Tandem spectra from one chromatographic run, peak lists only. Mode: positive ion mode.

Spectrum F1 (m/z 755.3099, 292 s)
#mz,abundance
117.068,10
173.094,13
196.114,10
217.121,10
231.032,10
313.182,9
317.177,10
319.176,10
365.133,16
395.175,13
455.294,10
542.080,9
575.353,10
755.310,100

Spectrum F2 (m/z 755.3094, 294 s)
#mz,abundance
157.093,8
195.118,11
253.158,9
253.195,9
296.092,9
337.100,15
365.131,18
365.253,9
366.137,9
437.189,9
515.228,11
515.808,9
550.719,8
755.310,100

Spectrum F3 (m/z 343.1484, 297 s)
#mz,abundance
105.033,59
106.040,7
145.103,6
161.054,7
163.074,100
164.080,13
203.071,16
253.049,10
279.102,7
287.061,10
299.046,7
315.042,10
327.075,10
343.150,9

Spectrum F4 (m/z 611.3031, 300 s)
#mz,abundance
97.028,5
120.081,5
125.062,4
125.097,10
169.115,4
174.006,5
251.089,4
272.164,5
297.168,4
365.141,6
441.172,7
553.269,4
609.300,5
611.302,100

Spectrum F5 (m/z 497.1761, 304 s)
#mz,abundance
111.080,8
147.121,8
151.069,6
159.132,7
167.105,6
177.096,6
257.196,6
261.111,14
375.669,7
382.070,7
418.142,7
454.187,7
479.195,7
497.175,100

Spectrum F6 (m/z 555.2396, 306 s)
#mz,abundance
116.060,9
117.072,8
131.084,14
164.114,9
173.129,15
227.122,15
239.042,8
261.107,13
293.206,12
337.097,20
495.218,10
519.336,11
553.303,11
555.241,100

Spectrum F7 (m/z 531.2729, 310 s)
#mz,abundance
107.084,13
111.041,5
119.084,100
120.088,14
133.064,24
145.099,6
217.118,7
218.122,6
261.113,7
263.126,14
277.110,5
397.196,17
411.178,6
531.274,23

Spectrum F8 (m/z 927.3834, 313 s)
#mz,abundance
131.085,14
229.919,11
321.930,18
359.964,10
365.215,14
431.942,17
433.939,16
566.955,12
677.978,13
678.966,11
790.997,12
923.012,100
924.009,57
927.383,47

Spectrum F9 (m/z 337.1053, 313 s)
#mz,abundance
91.054,3
125.098,2
132.054,2
135.112,2
150.061,2
173.118,3
223.129,3
241.057,4
251.105,3
259.174,3
323.225,2
326.202,3
335.219,32
337.103,100

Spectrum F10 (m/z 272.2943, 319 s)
#mz,abundance
125.062,4
137.098,4
139.001,4
180.069,3
201.194,3
221.067,4
237.184,3
256.123,3
270.210,3
270.314,16
272.292,100

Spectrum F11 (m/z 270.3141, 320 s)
#mz,abundance
138.103,2
140.923,2
156.975,2
157.067,2
173.021,2
179.919,2
211.029,2
227.090,2
237.213,2
239.134,2
251.198,2
252.201,2
265.132,2
270.314,100

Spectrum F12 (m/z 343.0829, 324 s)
#mz,abundance
105.033,52
106.039,9
149.059,41
163.074,100
164.076,25
186.222,9
296.332,6
305.155,6
309.197,9
325.202,8
340.106,6
341.105,11
341.267,9
343.082,17

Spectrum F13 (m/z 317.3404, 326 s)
#mz,abundance
105.032,27
106.034,9
149.059,100
150.062,24
177.090,4
245.224,7
263.233,7
281.244,4

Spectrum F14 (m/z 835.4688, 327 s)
#mz,abundance
129.104,10
176.039,11
213.155,16
229.123,10
337.100,9
362.095,10
398.179,9
461.167,17
574.251,12
575.262,10
690.446,9
766.376,9
833.489,13
835.459,100

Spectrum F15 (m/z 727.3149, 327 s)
#mz,abundance
89.951,9
107.085,8
121.098,12
131.085,12
157.085,9
181.057,9
207.048,9
223.144,11
325.097,9
337.098,24
381.223,9
487.236,11
527.284,12
727.315,100

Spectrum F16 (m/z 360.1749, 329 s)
#mz,abundance
105.033,18
163.074,100
164.078,13
322.308,8

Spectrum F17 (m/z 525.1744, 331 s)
#mz,abundance
107.978,6
144.094,5
199.114,5
217.159,5
294.095,5
297.155,5
337.103,5
337.231,5
360.276,9
361.134,5
431.240,5
489.358,6
518.489,5
525.172,100

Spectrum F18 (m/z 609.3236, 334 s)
#mz,abundance
95.085,12
109.098,13
141.091,9
235.172,12
265.142,12
271.201,12
301.099,11
361.010,11
475.316,10
591.347,10
606.356,10
606.397,10
607.404,41
609.325,100

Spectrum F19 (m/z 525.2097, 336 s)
#mz,abundance
99.043,10
119.085,8
133.086,7
167.110,8
211.145,8
217.024,8
233.146,8
312.176,7
321.679,9
379.172,8
428.260,9
498.029,8
507.372,9
525.207,100

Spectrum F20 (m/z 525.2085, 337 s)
#mz,abundance
109.069,7
117.053,8
147.083,7
166.019,7
183.134,7
216.977,7
261.109,13
333.169,7
340.173,8
346.139,8
381.269,7
421.943,8
523.307,10
525.209,100

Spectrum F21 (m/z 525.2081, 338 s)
#mz,abundance
106.038,4
147.119,4
165.081,4
201.186,4
232.142,4
261.104,4
340.222,4
356.135,5
440.219,4
444.482,4
471.350,6
522.341,4
523.222,5
525.207,100

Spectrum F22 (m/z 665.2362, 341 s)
#mz,abundance
127.114,8
177.093,11
181.121,10
327.174,8
335.172,8
337.101,30
338.104,17
351.120,100
352.122,13
365.129,9
367.254,8
379.091,10
397.237,8
488.356,14

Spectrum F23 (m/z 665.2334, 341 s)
#mz,abundance
107.085,8
250.991,7
256.085,8
294.180,7
337.102,71
338.107,12
339.098,7
351.119,100
352.121,29
353.132,7
357.238,7
365.138,19
470.340,8
578.308,7

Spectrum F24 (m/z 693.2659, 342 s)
#mz,abundance
137.058,7
149.030,6
205.122,9
223.123,7
342.958,7
351.118,33
352.121,13
353.128,8
365.134,100
366.137,23
381.211,8
381.308,7
459.776,7
690.405,7

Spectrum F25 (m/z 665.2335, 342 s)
#mz,abundance
209.159,5
227.123,5
265.077,5
273.149,5
306.129,6
335.179,5
337.103,82
338.108,16
351.120,100
352.119,33
353.130,7
365.146,12
421.209,5
662.420,7

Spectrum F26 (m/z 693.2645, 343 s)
#mz,abundance
164.078,7
195.100,6
211.024,7
243.096,6
245.189,7
311.137,6
317.251,6
337.016,7
337.095,9
349.194,6
351.119,65
365.134,100
366.135,15
381.113,9

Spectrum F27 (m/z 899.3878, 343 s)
#mz,abundance
121.098,7
145.096,8
171.115,8
221.135,8
305.089,7
337.221,7
435.291,7
519.975,9
539.260,9
710.652,8
712.901,8
719.329,10
722.788,8
899.390,100

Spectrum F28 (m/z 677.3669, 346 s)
#mz,abundance
153.131,5
163.075,9
272.030,5
291.201,4
337.104,35
338.111,9
343.156,6
365.135,100
366.137,23
367.132,6
467.305,5
535.343,5
675.447,4
675.514,7

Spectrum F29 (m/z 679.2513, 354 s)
#mz,abundance
337.103,100
338.109,24
365.134,42
366.139,12
677.341,8

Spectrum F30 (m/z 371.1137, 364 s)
#mz,abundance
105.033,100
106.036,11
163.074,87
164.078,13
165.020,4
235.004,4
253.014,5
283.264,12
295.049,4
309.093,9
310.106,7
312.058,4
371.114,35

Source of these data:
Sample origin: Homo sapiens
Instrument: maXis
Study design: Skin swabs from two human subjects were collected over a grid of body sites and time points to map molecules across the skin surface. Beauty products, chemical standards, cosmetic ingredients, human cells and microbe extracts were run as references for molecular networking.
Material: skin swab
Study: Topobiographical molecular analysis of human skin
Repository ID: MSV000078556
